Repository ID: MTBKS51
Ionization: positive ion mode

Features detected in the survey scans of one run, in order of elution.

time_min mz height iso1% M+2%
17.59 486.399 5.6e1 - -
17.60 105.955 1.2e2 - -
17.60 425.370 9.9e1 - -
17.60 526.539 8.4e1 - -
17.60 619.587 8.3e1 - -
17.60 617.475 8.0e1 - -
17.60 446.334 7.9e1 - -
17.60 652.673 7.7e1 - -
17.60 417.313 7.1e1 - -
17.60 145.988 5.6e1 - -
17.60 232.016 5.3e1 - -
17.60 612.195 3.4e1 - -
17.60 762.589 3.1e1 - -
17.61 523.490 1.2e2 - -
17.61 537.508 9.9e1 - -
17.61 676.656 9.0e1 - -
17.61 575.416 8.6e1 - -
17.61 690.669 8.0e1 - -
17.61 663.471 7.6e1 - -
17.61 397.338 6.8e1 - -
17.61 611.521 6.6e1 - -
17.61 229.139 6.0e1 - -
17.61 591.388 4.2e1 - -
17.61 523.856 3.5e1 - -
17.61 761.215 3.3e1 - -
17.62 217.105 1.1e2 - -
17.62 464.414 1.0e2 - -
17.62 516.432 7.5e1 - -
17.62 471.375 7.1e1 - -
17.62 229.141 6.0e1 - -
17.62 741.627 4.9e1 - -
17.62 359.236 4.6e1 - -
17.62 514.525 3.5e1 - -
17.62 327.251 3.3e1 - -
17.63 473.362 1.2e2 - -
17.63 313.238 1.1e2 - -
17.63 689.525 6.8e1 - -
17.63 731.592 6.5e1 - -
17.63 747.563 5.4e1 - -
17.63 795.555 4.8e1 - -
17.63 416.307 4.0e1 - -
17.63 315.179 3.5e1 - -
17.64 489.339 1.1e2 - -
17.64 420.348 6.0e1 - -
17.65 598.514 1.1e2 - -
17.65 589.524 1.1e2 - -
17.65 663.482 8.8e1 - -
17.65 371.278 8.8e1 - -
17.65 708.516 6.1e1 - -
17.65 719.555 6.0e1 - -
17.65 708.679 5.0e1 - -
17.65 373.239 3.4e1 - -
17.65 603.531 1.3e2 - -
17.65 563.514 1.2e2 - -
17.65 648.636 1.2e2 - -
17.65 466.416 1.0e2 - -
17.65 449.382 9.1e1 - -
17.65 540.546 9.0e1 - -
17.65 774.237 6.6e1 - -
17.65 711.608 5.7e1 - -
17.65 448.379 5.5e1 - -
17.66 473.367 1.3e2 - -
17.66 504.442 1.0e2 - -
17.66 619.454 8.1e1 - -
17.66 744.575 6.8e1 - -
17.66 710.585 6.5e1 - -
17.66 394.345 6.3e1 - -
17.67 656.564 1.2e2 - -
17.67 662.647 1.0e2 - -
17.67 489.413 9.8e1 - -
17.67 668.604 9.2e1 - -
17.67 408.354 9.1e1 - -
17.67 397.347 7.2e1 - -
17.67 758.607 6.6e1 - -
17.67 702.693 4.7e1 - -
17.68 610.618 1.3e2 - -
17.68 584.496 1.3e2 - -
17.68 560.512 1.2e2 - -
17.68 554.547 1.0e2 - -
17.68 616.469 8.9e1 - -
17.68 525.512 8.8e1 - -
17.68 422.366 6.9e1 - -
17.68 704.546 6.2e1 - -
17.68 511.390 4.5e1 - -
17.68 412.371 4.4e1 - -
17.68 259.150 3.5e1 - -
17.69 503.430 1.2e2 - -
17.69 411.356 9.1e1 - -
17.69 639.551 8.3e1 - -
17.69 511.490 7.9e1 - -
17.69 652.679 5.4e1 - -
17.69 373.231 4.1e1 - -
17.69 398.357 4.1e1 - -
17.70 558.481 1.1e2 - -
17.70 609.606 1.1e2 - -
17.70 633.595 9.2e1 - -
17.70 516.439 8.2e1 - -
17.70 436.388 6.2e1 - -
17.70 651.658 5.2e1 - -
17.70 336.301 4.5e1 - -
17.70 331.206 4.2e1 - -
17.71 443.334 1.2e2 - -
17.71 494.457 1.2e2 - -
17.71 629.540 1.2e2 - -
17.71 598.507 1.1e2 - -
17.71 698.602 1.1e2 - -
17.71 544.467 9.9e1 - -
17.71 627.549 9.6e1 - -
17.71 555.459 9.0e1 - -
17.71 674.656 8.7e1 - -
17.71 380.325 8.1e1 - -
17.71 395.336 7.8e1 - -
17.71 568.477 7.6e1 - -
17.71 713.611 5.8e1 - -
17.71 426.387 5.2e1 - -
17.71 577.530 1.2e2 - -
17.71 429.317 1.2e2 - -
17.71 495.456 1.2e2 - -
17.71 698.617 1.0e2 - -
17.71 697.590 7.0e1 - -
17.71 405.316 6.7e1 - -
17.71 772.617 6.0e1 - -
17.71 383.333 4.7e1 - -
17.72 506.458 1.2e2 - -
17.72 452.400 1.2e2 - -
17.72 499.405 1.1e2 - -
17.72 596.498 9.8e1 - -
17.72 660.639 9.5e1 - -
17.72 530.448 9.3e1 - -
17.72 621.608 8.9e1 - -
17.72 688.653 7.8e1 - -
17.72 639.656 4.0e1 - -
17.72 687.204 4.0e1 - -
17.72 355.287 3.9e1 - -
17.73 702.551 1.3e2 - -
17.73 636.637 1.3e2 - -
17.73 532.473 1.2e2 - -
17.73 599.510 1.1e2 - -
17.73 626.551 1.0e2 - -
17.73 690.680 9.9e1 - -
17.73 313.235 9.7e1 - -
17.73 526.529 9.4e1 - -
17.73 397.343 8.3e1 - -
17.73 462.394 8.2e1 - -
17.73 437.377 8.1e1 - -
17.73 435.367 8.0e1 - -
17.73 415.303 7.3e1 - -
17.73 539.437 6.4e1 - -
17.73 624.530 6.2e1 - -
17.73 577.405 6.2e1 - -
17.73 760.601 5.5e1 - -
17.73 710.550 5.0e1 - -
17.73 512.520 5.0e1 - -
17.73 675.656 4.9e1 - -
17.73 195.122 4.8e1 - -
17.73 840.655 4.8e1 - -
17.73 498.510 4.6e1 - -
17.73 569.585 3.9e1 - -
17.73 416.310 3.9e1 - -
17.74 473.375 1.2e2 - -
17.74 479.428 1.2e2 - -
17.74 515.426 1.2e2 - -
17.74 447.359 1.1e2 - -
17.74 451.400 1.1e2 - -
17.74 541.443 1.1e2 - -
17.74 433.348 9.6e1 - -
17.74 423.354 9.5e1 - -
17.74 409.351 9.5e1 - -
17.74 437.382 9.3e1 - -
17.74 595.491 9.3e1 - -
17.74 504.442 8.8e1 - -
17.74 740.652 8.5e1 - -
17.74 393.318 8.3e1 - -
17.74 394.338 7.8e1 - -
17.74 488.400 7.4e1 - -
17.74 610.190 7.2e1 - -
17.74 215.127 6.9e1 - -
17.74 581.485 6.8e1 - -
17.74 367.318 5.6e1 - -
17.74 647.507 5.5e1 - -
17.74 679.442 4.3e1 - -
17.74 704.525 4.2e1 - -
17.74 358.264 4.0e1 - -
17.74 817.648 3.9e1 - -
17.74 523.861 3.8e1 - -
17.74 624.203 3.5e1 - -
17.75 642.566 1.3e2 - -
17.75 537.503 1.3e2 - -
17.75 438.385 1.2e2 - -
17.75 459.350 1.2e2 - -
17.75 480.441 1.1e2 - -
17.75 624.640 1.1e2 - -
17.75 703.562 1.0e2 - -
17.75 439.390 1.0e2 - -
17.75 567.565 7.1e1 - -
17.75 611.628 6.0e1 - -
17.75 816.670 4.0e1 - -
17.76 461.377 1.2e2 - -
17.76 574.531 1.2e2 - -
17.76 569.483 1.1e2 - -
